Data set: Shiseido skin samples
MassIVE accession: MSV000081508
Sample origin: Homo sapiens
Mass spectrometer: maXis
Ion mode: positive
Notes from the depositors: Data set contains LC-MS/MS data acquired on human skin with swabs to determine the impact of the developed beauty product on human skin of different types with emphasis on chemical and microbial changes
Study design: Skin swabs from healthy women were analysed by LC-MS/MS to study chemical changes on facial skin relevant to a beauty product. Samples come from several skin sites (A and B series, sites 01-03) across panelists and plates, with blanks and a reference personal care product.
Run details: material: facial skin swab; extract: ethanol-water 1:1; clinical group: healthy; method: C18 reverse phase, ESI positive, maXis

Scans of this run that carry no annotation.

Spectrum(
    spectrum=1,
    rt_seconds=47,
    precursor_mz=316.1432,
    mzs=[95.0865,149.0634,160.0849,176.0611,219.0775,228.1263,228.1472,237.0614,260.9728,278.9102,282.1656,294.1688,299.1299,316.1407],
    intensities=[14,18,11,18,13,22,16,15,10,12,12,9,14,100]
)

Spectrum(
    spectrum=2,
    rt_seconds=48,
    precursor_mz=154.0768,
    mzs=[96.0320,105.0381,106.9945,114.0454,115.0063,116.0466,125.0140,125.0559,130.9784,134.0625,142.9874,144.0265,151.0421,154.0762],
    intensities=[17,9,7,14,6,7,5,6,5,6,6,8,6,100]
)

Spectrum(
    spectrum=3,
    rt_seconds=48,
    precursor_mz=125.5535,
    mzs=[97.0076,107.0004,114.0434],
    intensities=[66,80,100]
)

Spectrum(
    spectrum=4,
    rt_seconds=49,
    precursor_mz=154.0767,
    mzs=[96.0344,105.0401,113.0365,114.0433,115.0096,125.0540,131.0198,133.0186,133.0509,134.0581,142.9844,149.0166,151.0272,154.0755],
    intensities=[16,4,4,22,6,9,3,10,5,4,5,4,4,100]
)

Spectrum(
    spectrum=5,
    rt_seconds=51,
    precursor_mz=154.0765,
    mzs=[78.0226,87.0268,97.0082,105.0406,114.0487,114.9977,115.0386,118.1013,124.9965,125.0567,134.0605,136.1032,142.0195,154.0757],
    intensities=[3,2,2,4,3,2,1,2,2,4,10,1,1,100]
)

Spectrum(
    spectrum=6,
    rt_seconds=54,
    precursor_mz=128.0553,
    mzs=[96.0350,99.0036,105.0388,114.0421,126.0539],
    intensities=[23,36,100,65,21]
)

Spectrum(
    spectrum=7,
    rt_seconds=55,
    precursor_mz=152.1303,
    mzs=[103.0224,114.0432,117.0915,125.0027,135.1011,136.1046],
    intensities=[4,5,33,8,100,17]
)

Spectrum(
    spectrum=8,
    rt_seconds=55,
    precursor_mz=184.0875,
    mzs=[95.0117,113.9623,117.0389,121.1017,121.8470,126.0443,135.0478,142.9841,144.0279,154.0737,159.9695,172.9800,174.0517,184.0853],
    intensities=[23,18,56,21,26,100,22,30,29,27,40,25,19,68]
)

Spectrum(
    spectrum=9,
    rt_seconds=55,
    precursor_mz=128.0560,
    mzs=[81.0705,105.0390,106.0386,107.0355,114.0452,115.0031,116.0151,117.0336,120.0142,126.0508],
    intensities=[18,19,18,20,100,32,12,18,19,16]
)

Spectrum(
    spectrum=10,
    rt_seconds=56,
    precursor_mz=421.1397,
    mzs=[157.0836,191.0607,211.0594,212.0669,217.1076,241.0335,259.0070,259.0436,287.0473,305.0502,305.0893,306.0551,308.1461,336.9681],
    intensities=[40,21,24,16,34,34,17,33,49,100,19,41,16,16]
)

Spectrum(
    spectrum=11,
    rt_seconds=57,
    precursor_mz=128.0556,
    mzs=[87.0313,96.0347,105.0379,114.0438],
    intensities=[38,61,36,100]
)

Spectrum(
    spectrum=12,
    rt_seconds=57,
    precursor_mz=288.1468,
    mzs=[125.0550,154.0749,157.0849,222.1561,228.1229,241.0372,242.1411,265.9139,272.1265,286.1572,288.1479],
    intensities=[7,100,20,5,6,9,7,5,5,8,49]
)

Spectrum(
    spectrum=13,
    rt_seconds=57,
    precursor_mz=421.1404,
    mzs=[157.0844,191.0566,193.0541,209.0338,211.0667,229.0458,241.0341,257.0298,259.0497,260.1049,287.0415,305.0539,396.0486,421.1380],
    intensities=[49,20,15,23,32,13,20,18,12,14,29,100,13,49]
)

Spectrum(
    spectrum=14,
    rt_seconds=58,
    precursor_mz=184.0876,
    mzs=[84.9623,117.0385,126.0452,135.0486,144.0251,148.9747,153.0372,154.0755,156.1469,159.9709,161.9700,162.0094,172.0247,184.0883],
    intensities=[29,23,84,88,25,24,26,41,37,100,26,61,28,67]
)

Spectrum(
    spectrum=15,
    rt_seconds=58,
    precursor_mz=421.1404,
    mzs=[157.0867,191.0651,193.0557,198.1151,211.0682,220.9817,241.0371,241.2735,259.0295,287.0049,287.0416,305.0549,306.0594,421.1395],
    intensities=[34,26,59,16,100,17,65,17,15,23,91,87,21,61]
)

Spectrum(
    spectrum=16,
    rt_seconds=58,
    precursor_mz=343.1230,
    mzs=[174.0449,189.0413,191.0520,209.0264,209.0698,210.0411,227.0378,229.0387,232.0801,305.0673,307.1397,309.1436,341.2655,343.1212],
    intensities=[18,21,32,45,56,19,99,22,19,29,100,29,19,93]
)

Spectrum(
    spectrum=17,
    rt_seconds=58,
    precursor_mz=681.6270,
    mzs=[154.0769,156.0699,191.0658,209.0686,307.1418,412.9372,441.3755,445.4124,477.8982,547.5234,548.0333,615.0591,615.1192,615.5707],
    intensities=[57,21,44,33,33,24,20,18,21,100,47,21,21,33]
)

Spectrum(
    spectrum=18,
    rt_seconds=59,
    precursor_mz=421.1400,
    mzs=[157.0834,191.0567,193.0563,207.0284,209.0694,211.0661,217.1048,241.0348,259.0433,287.0431,288.0452,305.0534,307.1098,421.1443],
    intensities=[22,21,18,11,32,32,16,18,26,42,12,100,12,14]
)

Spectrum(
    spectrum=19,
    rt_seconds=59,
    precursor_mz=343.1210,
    mzs=[157.0848,191.0614,207.0559,209.0742,227.0366,229.0433,246.1122,248.0861,273.1876,281.2422,307.1426,310.0417,326.9185,327.0756],
    intensities=[56,89,16,68,84,23,17,22,19,18,100,23,17,16]
)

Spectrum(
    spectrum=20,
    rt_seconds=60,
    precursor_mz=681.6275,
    mzs=[154.0759,163.0820,193.0575,248.9954,307.1508,356.9271,546.0206,547.5261,548.0389,553.5379,556.5383,584.9708,614.5682,678.0369],
    intensities=[100,8,7,7,25,8,7,44,8,7,26,7,10,7]
)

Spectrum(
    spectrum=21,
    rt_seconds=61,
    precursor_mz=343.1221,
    mzs=[133.0359,173.0439,189.0519,192.0650,209.0255,209.0749,227.0361,229.0357,245.0484,260.0275,297.1742,305.1392,307.1468,343.1199],
    intensities=[15,32,20,17,21,25,84,24,25,16,18,17,82,100]
)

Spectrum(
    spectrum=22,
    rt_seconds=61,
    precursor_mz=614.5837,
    mzs=[154.0753,157.0858,209.0660,308.9664,382.0359,399.0105,421.8862,464.9708,481.0434,514.4675,547.3592,547.5369,548.9006,565.9943],
    intensities=[100,41,18,11,29,23,24,16,30,27,20,52,15,30]
)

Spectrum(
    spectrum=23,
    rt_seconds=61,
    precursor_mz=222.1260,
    mzs=[87.0298,96.0364,105.0404,114.0460,115.0050,125.0470,134.0612,154.0742,158.9716,167.0278,195.1216,203.1032,209.0703,217.1057],
    intensities=[11,6,10,9,5,5,6,100,6,6,6,8,9,4]
)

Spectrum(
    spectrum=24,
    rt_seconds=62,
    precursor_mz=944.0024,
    mzs=[624.9515,634.8158,637.7881,685.8138,689.3939,742.9197,752.9991,943.9974],
    intensities=[18,18,12,11,11,4,12,100]
)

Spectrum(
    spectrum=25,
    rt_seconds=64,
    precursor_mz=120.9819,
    mzs=[82.0119,84.9600,85.0158,102.9679,105.0036,120.9818],
    intensities=[13,100,7,39,12,63]
)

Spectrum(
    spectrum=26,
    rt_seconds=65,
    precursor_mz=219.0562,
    mzs=[128.9828,133.0201,141.0146,147.0256,154.0754,159.1257,165.9790,191.0574,200.9237,207.0565,209.0679,210.0717,217.0731,219.0591],
    intensities=[14,23,14,17,100,26,16,54,18,32,31,14,15,89]
)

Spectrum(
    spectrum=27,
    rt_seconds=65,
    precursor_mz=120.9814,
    mzs=[84.9614,88.0243,102.0519,102.9724,120.9833],
    intensities=[100,22,13,53,16]
)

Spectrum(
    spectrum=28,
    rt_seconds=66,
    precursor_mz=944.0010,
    mzs=[263.0649,386.9694,387.3786,545.9417,658.7100,665.4922,732.7939,759.4322,837.6741,870.6586,943.9882],
    intensities=[12,19,3,11,8,13,3,12,7,5,100]
)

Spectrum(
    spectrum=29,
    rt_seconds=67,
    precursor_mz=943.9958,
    mzs=[157.0792,401.2213,721.7626,755.0359,928.3760,943.9836],
    intensities=[14,7,8,7,2,100]
)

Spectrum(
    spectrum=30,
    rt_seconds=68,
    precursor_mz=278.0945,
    mzs=[86.1090,118.0772,191.0528,194.9267,196.1644,209.0694,212.9150,236.0392,237.0719,251.0821,252.0852,262.1076,266.9538,276.1477],
    intensities=[32,33,31,24,32,51,12,13,65,100,22,45,25,15]
)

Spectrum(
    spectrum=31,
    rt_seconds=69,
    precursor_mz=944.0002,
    mzs=[157.0869,715.6891,740.3180,793.3435,940.9935,941.6234,943.9888],
    intensities=[16,12,9,5,9,5,100]
)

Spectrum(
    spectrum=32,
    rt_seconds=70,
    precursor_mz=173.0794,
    mzs=[163.0907,173.0789],
    intensities=[15,100]
)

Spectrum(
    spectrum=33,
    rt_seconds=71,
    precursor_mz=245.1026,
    mzs=[89.0584,151.9828,185.0459,193.0925,201.0977,208.9373,216.9693,223.0147,245.1049],
    intensities=[12,16,14,10,4,16,11,20,100]
)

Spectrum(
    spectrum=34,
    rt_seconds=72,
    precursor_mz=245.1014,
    mzs=[221.1010,245.0992],
    intensities=[11,100]
)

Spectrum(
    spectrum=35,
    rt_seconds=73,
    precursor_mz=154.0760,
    mzs=[109.0976,125.0016,127.0030,134.0639,134.9860],
    intensities=[48,100,48,42,44]
)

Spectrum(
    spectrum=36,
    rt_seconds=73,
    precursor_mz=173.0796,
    mzs=[115.0420,130.0483,130.0661,135.9450,154.0595,154.0869,154.1248,155.1042,156.9736,173.0818],
    intensities=[14,11,19,14,16,21,14,17,18,100]
)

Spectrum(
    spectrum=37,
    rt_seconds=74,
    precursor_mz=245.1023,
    mzs=[229.0354,229.1169,241.1859,245.0996],
    intensities=[11,10,2,100]
)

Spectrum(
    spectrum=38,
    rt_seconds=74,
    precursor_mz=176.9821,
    mzs=[106.9875,146.9591,149.0216,149.9796,158.9714,159.0814,159.9699,176.9800],
    intensities=[44,51,38,31,15,38,37,100]
)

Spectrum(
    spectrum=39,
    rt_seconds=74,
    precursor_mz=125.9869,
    mzs=[84.9595,114.0455],
    intensities=[47,100]
)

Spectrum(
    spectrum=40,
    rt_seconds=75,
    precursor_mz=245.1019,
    mzs=[95.0849,127.1129,162.9755,182.1125,209.0696,225.9080,245.1028],
    intensities=[4,9,25,4,11,21,100]
)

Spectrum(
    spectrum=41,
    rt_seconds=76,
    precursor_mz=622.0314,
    mzs=[242.9249,245.9350,246.9160,333.9602,391.8971,393.9773,448.7675,518.2468,521.0142,544.8929,551.1428,566.7609,619.0097,622.0312],
    intensities=[9,10,12,8,4,7,9,12,12,4,14,8,6,100]
)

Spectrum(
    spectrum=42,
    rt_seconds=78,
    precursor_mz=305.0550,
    mzs=[159.1116,193.0520,209.0683,211.0647,252.0465,260.1010,279.8905,286.9361,303.0805,303.1496,305.0523],
    intensities=[21,8,22,72,22,21,23,56,18,24,100]
)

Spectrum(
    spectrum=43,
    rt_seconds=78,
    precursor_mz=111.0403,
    mzs=[81.5234,91.0844,91.2383,91.3491,96.0143,98.5151,99.0167,99.5365,108.5355],
    intensities=[34,5,9,8,36,35,24,36,100]
)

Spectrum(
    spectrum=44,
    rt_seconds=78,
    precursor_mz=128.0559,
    mzs=[83.0474,105.0389,120.0087],
    intensities=[87,94,100]
)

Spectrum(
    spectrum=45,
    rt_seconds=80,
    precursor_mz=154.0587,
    mzs=[110.0368,119.0368,125.0034,132.0441,133.0137,141.0459,145.0159,154.0551],
    intensities=[14,15,25,37,11,10,14,100]
)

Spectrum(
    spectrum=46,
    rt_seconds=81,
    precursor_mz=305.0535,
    mzs=[111.1162,159.1079,209.0700,211.0750,219.0564,223.1012,285.2565,285.2869],
    intensities=[68,54,76,95,63,70,51,100]
)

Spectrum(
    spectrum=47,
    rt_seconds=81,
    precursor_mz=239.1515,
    mzs=[89.0641,133.0861,177.1146,178.1192,192.0804,209.0458,211.0741,222.9734,223.0476,223.1175,226.1035,237.0771,239.1523],
    intensities=[47,54,33,21,15,22,17,9,22,22,12,23,100]
)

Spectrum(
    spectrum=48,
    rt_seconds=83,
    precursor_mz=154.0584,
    mzs=[93.0711,113.9655,125.0027,132.0413,141.0524,142.9900,154.0594],
    intensities=[25,19,29,23,22,25,100]
)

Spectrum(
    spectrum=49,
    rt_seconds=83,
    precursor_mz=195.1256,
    mzs=[140.9551,158.9700,160.8462,162.0413,176.9787],
    intensities=[33,100,7,7,87]
)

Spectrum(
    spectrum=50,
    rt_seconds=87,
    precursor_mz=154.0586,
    mzs=[91.0557,97.0059,110.0282,119.0856,124.9992,130.9995,132.0427,141.0515,145.0183,147.0435,154.0561],
    intensities=[13,13,19,14,39,10,14,16,8,12,100]
)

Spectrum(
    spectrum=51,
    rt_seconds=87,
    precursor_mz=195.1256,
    mzs=[89.0602,133.0877,139.0334,151.0962,155.1090,158.9747,174.9713,176.9810,179.0942,195.1218],
    intensities=[19,25,21,20,31,47,19,100,25,52]
)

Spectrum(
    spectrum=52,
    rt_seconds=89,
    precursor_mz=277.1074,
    mzs=[95.0878,154.0580,173.0508,178.0741,191.0602,207.0547,234.9533,235.9450,237.0642,248.9395,248.9889,251.0926,258.0460,259.0386],
    intensities=[29,78,18,38,39,43,100,46,56,48,15,28,18,17]
)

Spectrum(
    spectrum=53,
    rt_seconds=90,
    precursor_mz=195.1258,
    mzs=[89.0563,133.0866,158.9665,166.9945,176.9806,191.0616],
    intensities=[13,8,18,15,100,11]
)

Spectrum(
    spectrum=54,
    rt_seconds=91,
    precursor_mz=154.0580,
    mzs=[81.0331,106.9925,110.0367,124.9738,124.9994,126.0666,131.9751,132.0453,132.1122,154.0563],
    intensities=[20,15,19,16,24,12,14,48,3,100]
)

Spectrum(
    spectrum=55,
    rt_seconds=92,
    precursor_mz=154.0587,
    mzs=[97.0060,105.0411,130.9997,131.9769,132.0427,154.0573],
    intensities=[13,14,11,12,9,100]
)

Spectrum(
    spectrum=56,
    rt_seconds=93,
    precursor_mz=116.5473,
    mzs=[96.0317,104.5215],
    intensities=[9,100]
)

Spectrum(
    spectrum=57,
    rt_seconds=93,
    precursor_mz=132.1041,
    mzs=[86.0971,87.0446,113.9678,132.1002],
    intensities=[55,12,41,100]
)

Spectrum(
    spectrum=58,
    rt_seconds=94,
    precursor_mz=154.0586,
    mzs=[105.0391,125.0019,132.0457,136.0736,154.0560],
    intensities=[31,17,19,19,100]
)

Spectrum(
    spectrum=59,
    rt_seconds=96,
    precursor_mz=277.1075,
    mzs=[189.0521,198.9276,209.0731,219.0508,222.9093,230.9242,237.0572,237.0860,248.9368,251.0813,252.9618,257.0378,257.9726,277.1049],
    intensities=[5,6,11,24,8,9,3,10,8,10,5,6,5,100]
)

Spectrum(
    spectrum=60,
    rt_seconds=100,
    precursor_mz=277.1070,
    mzs=[191.0665,216.9210,219.0531,230.9263,231.0625,235.1686,248.9444,257.9800,261.0312,265.9293,266.9503,269.9202,275.1046,277.1066],
    intensities=[21,10,10,10,14,11,17,14,18,14,18,11,10,100]
)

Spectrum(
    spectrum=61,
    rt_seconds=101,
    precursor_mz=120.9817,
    mzs=[84.9601,102.9705,120.9820],
    intensities=[100,47,44]
)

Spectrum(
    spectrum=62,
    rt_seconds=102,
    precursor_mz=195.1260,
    mzs=[135.0432,140.9642,158.9700,171.9824,174.9823,176.9800,177.0103],
    intensities=[30,38,100,65,34,86,33]
)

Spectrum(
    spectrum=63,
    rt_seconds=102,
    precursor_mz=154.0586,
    mzs=[93.0323,106.9936,107.9510,125.0050,128.0419,137.0607,154.0561],
    intensities=[19,36,20,20,29,53,100]
)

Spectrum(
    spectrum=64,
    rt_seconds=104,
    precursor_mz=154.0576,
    mzs=[125.0023,132.0456,135.9451,154.0570],
    intensities=[8,30,20,100]
)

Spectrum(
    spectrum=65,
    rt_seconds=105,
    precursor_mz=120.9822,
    mzs=[84.9604,85.9629,102.9702],
    intensities=[100,16,39]
)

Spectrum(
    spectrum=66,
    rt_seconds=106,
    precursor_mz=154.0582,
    mzs=[131.0037,132.0442,154.0571],
    intensities=[11,14,100]
)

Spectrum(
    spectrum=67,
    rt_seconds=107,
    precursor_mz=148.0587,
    mzs=[89.9492,102.0553,103.0524,107.8881,118.0372,119.0015,125.9602,126.0443,129.0145,130.0096,134.9768,139.0521,148.0581],
    intensities=[23,13,16,6,14,12,37,15,11,9,19,100,62]
)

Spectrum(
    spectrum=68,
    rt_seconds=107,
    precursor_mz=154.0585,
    mzs=[108.0322,112.9942,127.0040,132.0452,133.0108,134.9865,144.0296,154.0573],
    intensities=[33,22,24,24,17,22,33,100]
)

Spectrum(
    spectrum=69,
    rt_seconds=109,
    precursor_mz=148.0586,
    mzs=[84.9616,88.9371,104.0286,106.9456,110.9610,119.0001,126.0455,129.0281,130.0121,131.0705,139.0513,145.0159,148.0569],
    intensities=[8,10,11,11,6,13,15,13,12,12,86,10,100]
)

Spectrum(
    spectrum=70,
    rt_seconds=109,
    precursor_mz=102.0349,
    mzs=[79.0180,88.0212,97.0278],
    intensities=[100,28,68]
)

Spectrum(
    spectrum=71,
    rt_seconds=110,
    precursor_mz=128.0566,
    mzs=[81.0044,109.0313],
    intensities=[23,100]
)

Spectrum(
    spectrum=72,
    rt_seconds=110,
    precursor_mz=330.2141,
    mzs=[101.0626,208.1152,220.8865,225.1268,258.8938,258.9235,261.1272,266.8933,294.9168,302.9350,312.9316,313.1855,313.2224,314.1881],
    intensities=[35,28,22,23,19,29,39,21,41,26,29,100,26,33]
)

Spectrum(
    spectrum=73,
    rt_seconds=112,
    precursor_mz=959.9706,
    mzs=[563.1620,657.9515,660.9850,707.7958,736.6666,777.6985,785.9442,799.1397,800.2703,872.1149,957.9932,959.9670],
    intensities=[19,23,17,30,25,20,20,9,25,4,5,100]
)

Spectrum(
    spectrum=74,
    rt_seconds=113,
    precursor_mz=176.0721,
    mzs=[126.0443,132.0486,138.9639,149.0169,154.0557,156.9718,157.9714,157.9998,158.9695,159.9855,176.0726],
    intensities=[12,11,7,15,48,13,7,28,6,16,100]
)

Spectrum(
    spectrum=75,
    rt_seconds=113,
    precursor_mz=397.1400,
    mzs=[175.0230,189.0473,207.0619,219.0555,237.0678,256.8746,263.0781,263.8761,265.0847,307.1025,339.9866,351.1344,352.1388,353.1577],
    intensities=[5,8,7,8,5,6,7,6,5,24,6,100,11,7]
)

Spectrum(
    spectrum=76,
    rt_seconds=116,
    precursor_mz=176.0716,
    mzs=[87.0470,98.9773,119.0366,136.0736,140.9599,141.0515,145.0503,154.0569,156.1162,158.0016,158.9637,170.0523,176.0697],
    intensities=[6,4,5,3,4,6,4,29,2,5,4,4,100]
)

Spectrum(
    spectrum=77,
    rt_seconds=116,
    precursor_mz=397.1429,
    mzs=[219.0543,263.0812,307.1079,351.1329,352.1377],
    intensities=[6,15,17,100,7]
)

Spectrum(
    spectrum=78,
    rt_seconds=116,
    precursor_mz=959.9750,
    mzs=[498.4970,559.2792,654.7388,676.9168,696.2239,697.4557,774.9932,787.6705,796.0419,801.7184,851.7072,880.9717,957.9932,959.9644],
    intensities=[14,14,8,18,10,15,15,13,21,10,9,8,18,100]
)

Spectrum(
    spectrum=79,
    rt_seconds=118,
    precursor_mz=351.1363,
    mzs=[219.0500,237.0614,263.0804,263.1484,267.9079,295.2022,307.1020,311.0028,319.1191,332.8860,334.0705,348.2271,349.1805,351.1360],
    intensities=[16,14,16,13,31,19,51,8,21,19,20,8,23,100]
)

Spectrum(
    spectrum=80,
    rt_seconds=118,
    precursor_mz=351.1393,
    mzs=[115.0759,151.0942,237.0644,263.0776,264.0897,265.0545,306.8504,307.1003,309.1559,313.2010,328.8743,334.9160,348.9069,351.1389],
    intensities=[9,11,8,15,16,11,8,19,9,9,15,11,7,100]
)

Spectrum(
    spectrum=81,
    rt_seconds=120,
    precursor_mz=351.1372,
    mzs=[117.1026,163.0298,263.0851,269.1007,273.0643,277.0909,295.9143,305.3739,307.1052,316.8836,323.8803,335.1829,349.1988,351.1417],
    intensities=[9,13,10,7,7,8,7,16,27,11,12,11,15,100]
)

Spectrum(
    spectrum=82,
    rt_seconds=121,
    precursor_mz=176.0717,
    mzs=[116.9974,123.0353,124.0494,125.0024,132.0449,137.0105,141.0507,142.9843,145.0548,154.0574,155.0202,157.0293,165.0354,176.0701],
    intensities=[2,2,2,2,2,2,6,2,3,15,2,2,3,100]
)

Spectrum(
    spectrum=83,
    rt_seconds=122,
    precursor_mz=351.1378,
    mzs=[135.9572,163.0318,217.0409,234.9578,263.0553,263.0787,284.8746,307.1085,307.8662,318.0590,340.0023,349.1877,349.2305,351.1358],
    intensities=[18,14,8,7,9,22,13,26,12,11,13,29,12,100]
)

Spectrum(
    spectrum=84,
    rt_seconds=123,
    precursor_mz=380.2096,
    mzs=[179.0632,194.9482,203.0167,240.1376,254.1472,283.1710,298.9041,323.2348,337.1083,348.9145,364.0247,380.2054],
    intensities=[7,12,6,7,9,12,6,9,9,9,15,100]
)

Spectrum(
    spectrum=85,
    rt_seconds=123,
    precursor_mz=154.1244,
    mzs=[95.0866,112.1119,113.9574,125.9596,154.1249],
    intensities=[36,19,7,8,100]
)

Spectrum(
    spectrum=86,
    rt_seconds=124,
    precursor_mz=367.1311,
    mzs=[189.0432,207.0540,233.0698,251.0801,277.0956,321.1230,322.1248],
    intensities=[8,9,16,12,18,100,10]
)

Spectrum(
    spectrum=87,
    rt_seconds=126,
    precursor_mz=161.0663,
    mzs=[100.9926,113.0364,117.0398,126.0434,139.0519,148.0566,161.0653],
    intensities=[1,1,2,5,21,8,100]
)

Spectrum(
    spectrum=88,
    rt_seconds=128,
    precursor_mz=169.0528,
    mzs=[114.9485,116.9620,129.1023,138.0337,139.0524,147.0378,158.9733,169.0511],
    intensities=[21,16,17,30,19,76,16,100]
)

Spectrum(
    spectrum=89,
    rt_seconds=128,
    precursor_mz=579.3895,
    mzs=[234.1854,280.1918,281.1945,283.1758,284.1790,297.2186,298.2228,579.3870],
    intensities=[20,91,17,49,8,100,16,88]
)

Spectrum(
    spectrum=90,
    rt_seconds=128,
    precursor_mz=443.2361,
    mzs=[161.0648,302.1518,303.1491,395.1673],
    intensities=[100,37,5,5]
)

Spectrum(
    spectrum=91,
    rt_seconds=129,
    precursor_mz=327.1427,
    mzs=[109.0628,125.0190,137.0406,182.0844,193.0665,195.0614,244.0581,247.1472,280.1603,283.1729,290.0452,307.1331,308.1431,327.1427],
    intensities=[10,9,10,9,14,11,10,10,12,36,9,100,27,32]
)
